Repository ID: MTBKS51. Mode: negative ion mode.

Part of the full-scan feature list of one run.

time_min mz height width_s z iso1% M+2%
16.79 746.459 3.2e1 6 - - -
16.79 1171.825 2.1e1 5 - - -
16.80 1104.850 3.4e1 9 - - -
16.80 184.867 1.8e1 4 - - -
16.81 585.390 4.7e1 3 - - -
16.81 965.766 3.7e1 5 - - -
16.82 563.449 6.5e1 5 - - -
16.82 646.542 6.0e1 5 - - -
16.82 987.787 5.7e1 4 - - -
16.82 144.928 4.2e1 9 - - -
16.82 125.931 2.7e1 5 - - -
16.83 1225.896 4.5e1 9 - - -
16.83 1179.843 4.4e1 6 - - -
16.83 719.531 4.2e1 6 - - -
16.83 883.650 3.4e1 7 - - -
16.84 1153.851 4.5e1 11 - - -
16.84 1139.819 4.5e1 5 - - -
16.84 1104.832 4.4e1 8 - - -
16.84 992.728 4.2e1 16 - - -
16.84 1038.742 3.4e1 4 - - -
16.84 779.641 3.1e1 3 - - -
16.84 1043.787 2.4e1 3 - - -
16.84 565.448 1.9e1 5 - - -
16.85 1065.786 7.1e1 8 - - -
16.85 709.523 3.9e1 3 - - -
16.85 1095.791 3.3e1 5 - - -
16.85 947.699 2.9e1 4 - - -
16.85 1088.797 2.1e1 5 - - -
16.85 557.371 5.9e1 7 - - -
16.85 395.263 5.7e1 12 - - -
16.85 1117.829 5.5e1 7 - - -
16.85 818.607 5.1e1 5 - - -
16.85 833.633 4.6e1 6 - - -
16.85 920.669 4.0e1 4 - - -
16.85 823.605 3.2e1 3 - - -
16.85 921.695 2.9e1 5 - - -
16.85 1181.851 2.9e1 4 - - -
16.85 700.503 2.8e1 6 - - -
16.85 1090.832 2.6e1 7 - - -
16.85 102.937 2.6e1 11 - - -
16.85 565.459 1.9e1 6 - - -
16.86 763.588 6.6e1 11 - - -
16.86 981.787 6.5e1 12 1 61 -
16.86 885.684 6.1e1 9 - - -
16.86 909.715 5.7e1 11 - - -
16.86 661.423 5.1e1 4 - - -
16.86 980.763 4.7e1 4 - - -
16.86 861.637 3.8e1 6 - - -
16.86 642.460 3.5e1 4 - - -
16.86 1025.790 3.5e1 9 - - -
16.86 1144.862 2.9e1 4 - - -
16.86 1053.789 2.9e1 8 - - -
16.86 521.359 2.7e1 7 - - -
16.86 1211.881 2.6e1 3 - - -
16.86 1173.854 2.5e1 4 - - -
16.87 789.560 7.4e1 5 - - -
16.87 890.688 7.3e1 13 - - -
16.87 646.536 7.1e1 8 - - -
16.87 931.685 6.6e1 8 - - -
16.87 672.512 6.5e1 5 - - -
16.87 1155.846 6.3e1 11 - - -
16.87 1151.854 5.9e1 5 - - -
16.87 1163.859 5.7e1 7 1 59 74
16.87 1132.851 5.7e1 4 - - -
16.87 641.435 5.2e1 3 - - -
16.87 909.730 5.1e1 9 - - -
16.87 1019.757 4.6e1 10 - - -
16.87 933.703 4.1e1 4 - - -
16.87 875.667 4.1e1 8 - - -
16.87 571.388 3.9e1 6 - - -
16.87 978.727 3.7e1 8 - - -
16.87 715.507 3.2e1 5 - - -
16.87 1059.788 2.9e1 7 - - -
16.87 946.714 2.8e1 5 - - -
16.87 1254.920 2.7e1 5 - - -
16.88 1057.782 6.0e1 5 - - -
16.88 900.674 5.8e1 20 - - -
16.88 995.788 4.6e1 6 - - -
16.88 1157.852 4.3e1 7 1 71 -
16.88 998.786 3.8e1 5 - - -
16.88 1145.844 3.7e1 6 - - -
16.88 1195.866 3.6e1 5 - - -
16.88 1006.724 3.4e1 4 - - -
16.88 628.467 3.3e1 6 - - -
16.88 911.677 2.8e1 4 - - -
16.88 829.612 2.8e1 4 - - -
16.88 1076.771 2.3e1 4 - - -
16.88 713.171 2.0e1 6 - - -
16.89 1065.799 6.8e1 4 - - -
16.89 923.697 5.5e1 10 - - -
16.89 745.471 5.2e1 5 - - -
16.89 944.722 4.4e1 8 - - -
16.89 686.509 3.8e1 5 - - -
16.89 952.785 3.6e1 4 - - -
16.89 1154.825 3.2e1 6 - - -
16.89 984.781 2.8e1 5 - - -
16.89 118.930 1.7e1 11 - - -
16.90 1093.826 7.4e1 8 - - -
16.90 1162.863 7.1e1 8 - - -
16.90 871.673 6.9e1 3 1 73 -
16.90 656.516 5.4e1 3 - - -
16.90 681.519 5.1e1 4 - - -
16.90 1051.781 4.3e1 4 - - -
16.90 114.935 2.5e1 5 - - -
16.90 1096.811 1.6e1 4 - - -
16.90 886.687 6.0e1 2 - - -
16.90 1013.805 5.6e1 4 - - -
16.90 714.494 4.6e1 8 - - -
16.90 1241.867 3.6e1 5 - - -
16.90 1227.909 2.9e1 5 - - -
16.90 1113.811 2.5e1 5 - - -
16.91 1177.842 7.6e1 12 1 70 66
16.91 997.773 5.0e1 13 - - -
16.91 695.515 4.9e1 6 - - -
16.91 991.729 4.4e1 4 - - -
16.91 1171.805 2.8e1 4 - - -
16.91 720.511 2.7e1 5 - - -
16.91 971.736 2.6e1 4 - - -
16.92 979.778 7.6e1 6 - - -
16.92 904.695 7.1e1 8 - - -
16.92 987.796 6.1e1 5 - - -
16.92 790.557 5.7e1 13 - - -
16.92 1156.833 4.1e1 5 - - -
16.92 1089.830 3.9e1 7 - - -
16.92 1037.788 3.6e1 5 - - -
16.92 996.771 3.4e1 5 - - -
16.92 1095.836 3.2e1 4 - - -
16.92 368.976 1.8e1 5 - - -
16.93 817.608 7.4e1 14 - - -
16.93 803.587 6.0e1 12 1 58 -
16.93 759.580 5.1e1 4 - - -
16.93 913.678 4.9e1 5 - - -
16.93 505.332 2.5e1 4 - - -
16.93 1028.783 1.9e1 5 - - -
16.94 1131.841 7.1e1 13 - - -
16.94 423.330 4.2e1 9 - - -
16.94 712.521 3.9e1 5 - - -
16.94 1009.771 3.0e1 7 - - -
16.94 1080.814 3.0e1 6 - - -
16.94 614.458 2.7e1 5 - - -
16.94 1223.859 2.6e1 5 - - -
16.94 954.738 1.8e1 4 - - -
16.95 1055.758 4.4e1 7 - - -
16.95 895.693 3.0e1 8 - - -
16.95 647.539 3.0e1 3 - - -
16.95 1102.815 2.6e1 6 - - -
16.95 136.896 2.1e1 6 - - -
16.95 123.910 1.5e1 4 - - -
16.96 921.674 3.4e1 4 - - -
16.96 1089.813 3.3e1 4 - - -
16.96 543.398 3.1e1 5 - - -
16.96 297.156 2.3e1 7 - - -
16.96 1104.854 5.0e1 5 - - -
16.96 727.522 4.0e1 5 - - -
16.96 846.632 3.9e1 4 - - -
16.96 578.456 3.1e1 4 - - -
16.96 293.187 3.1e1 6 - - -
16.97 1132.845 6.1e1 5 - - -
16.97 1051.798 4.8e1 5 - - -
16.97 657.485 4.1e1 6 - - -
16.97 600.383 4.0e1 4 - - -
16.97 843.631 3.4e1 4 - - -
16.97 982.816 3.0e1 5 - - -
16.97 1219.828 2.3e1 4 - - -
16.98 1051.768 5.0e1 6 - - -
16.98 914.692 2.6e1 3 - - -
16.98 1267.898 2.3e1 12 - - -
16.99 577.450 6.4e1 6 - - -
16.99 884.677 2.4e1 8 - - -
16.99 1039.785 2.0e1 2 - - -
17.00 1198.913 5.0e1 5 - - -
17.01 694.534 6.1e1 9 - - -
17.01 987.817 6.0e1 3 - - -
17.01 897.671 4.1e1 5 - - -
17.01 409.280 3.0e1 7 - - -
17.01 859.600 5.0e1 5 - - -
17.01 883.681 3.4e1 5 - - -
17.01 1067.767 3.1e1 7 - - -
17.01 1006.742 3.1e1 5 - - -
17.01 747.469 3.0e1 6 - - -
17.02 763.578 6.7e1 5 - - -
17.02 981.787 6.3e1 9 - - -
17.02 802.601 5.4e1 12 - - -
17.02 1021.750 5.1e1 3 - - -
17.02 1144.841 3.6e1 4 - - -
17.02 1180.827 3.2e1 7 - - -
17.02 1169.866 3.0e1 6 - - -
17.03 845.616 7.5e1 9 1 58 -
17.03 919.680 7.0e1 15 - - -
17.03 627.450 6.9e1 16 - - -
17.03 1178.851 4.9e1 5 - - -
17.03 712.514 4.1e1 6 - - -
17.03 1073.763 3.8e1 4 - - -
17.03 728.510 2.7e1 6 - - -
17.04 843.626 4.6e1 4 - - -
17.04 978.719 3.8e1 3 - - -
17.04 1440.036 3.7e1 7 - - -
17.04 1146.831 3.6e1 7 - - -
17.04 823.612 2.7e1 4 - - -
17.04 1062.764 2.7e1 7 - - -
